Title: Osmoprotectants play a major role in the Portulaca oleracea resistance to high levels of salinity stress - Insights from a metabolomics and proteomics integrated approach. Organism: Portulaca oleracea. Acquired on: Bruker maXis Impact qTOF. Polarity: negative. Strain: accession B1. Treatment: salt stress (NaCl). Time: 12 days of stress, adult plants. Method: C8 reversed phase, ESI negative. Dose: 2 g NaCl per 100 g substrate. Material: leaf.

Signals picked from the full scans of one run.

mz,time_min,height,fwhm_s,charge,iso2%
1002.3,8.44,4.8e3,3,1,-
521.2,8.46,7.1e2,2,-,-
515.6,8.49,8.6e2,2,-,-
399.2,8.55,1.0e3,3,-,-
385.1,8.56,8.0e2,4,-,-
521.2,8.58,7.1e2,3,-,-
1002.3,8.60,7.8e2,2,-,-
500.6,8.60,1.4e3,4,-,-
501.1,8.61,9.3e2,3,-,-
449.2,8.61,1.8e3,3,-,-
363.1,8.62,1.2e3,4,-,-
596.7,8.64,8.3e2,3,-,-
401.2,8.67,3.4e3,3,1,-
591.2,8.70,1.2e3,3,-,-
840.2,8.72,2.9e3,4,1,-
463.2,8.74,6.6e2,3,-,-
582.2,8.77,8.1e2,3,-,-
581.7,8.77,1.5e3,3,-,-
870.2,8.80,1.8e3,4,1,-
405.2,8.83,9.9e2,4,-,-
467.2,8.83,1.7e3,4,-,-
399.2,8.85,6.0e4,4,1,3
799.3,8.85,1.7e3,3,-,-
521.2,8.93,1.6e3,4,-,-
356.2,8.95,8.8e2,3,-,-
603.7,8.97,8.0e2,2,-,-
377.1,9.00,1.0e3,3,-,-
502.3,9.00,8.2e2,2,-,-
193.1,9.05,1.1e3,6,-,-
373.2,9.06,8.2e2,3,-,-
588.7,9.10,1.7e3,4,-,-
589.2,9.11,1.1e3,5,-,-
429.2,9.12,1.9e3,5,-,-
354.2,9.18,8.0e3,4,1,-
373.1,9.18,2.0e3,4,-,-
588.7,9.32,6.4e2,2,-,-
577.2,9.43,7.0e2,2,-,-
431.2,9.57,4.0e3,3,1,-
187.1,9.63,1.1e3,5,-,-
459.3,9.85,1.0e3,3,-,-
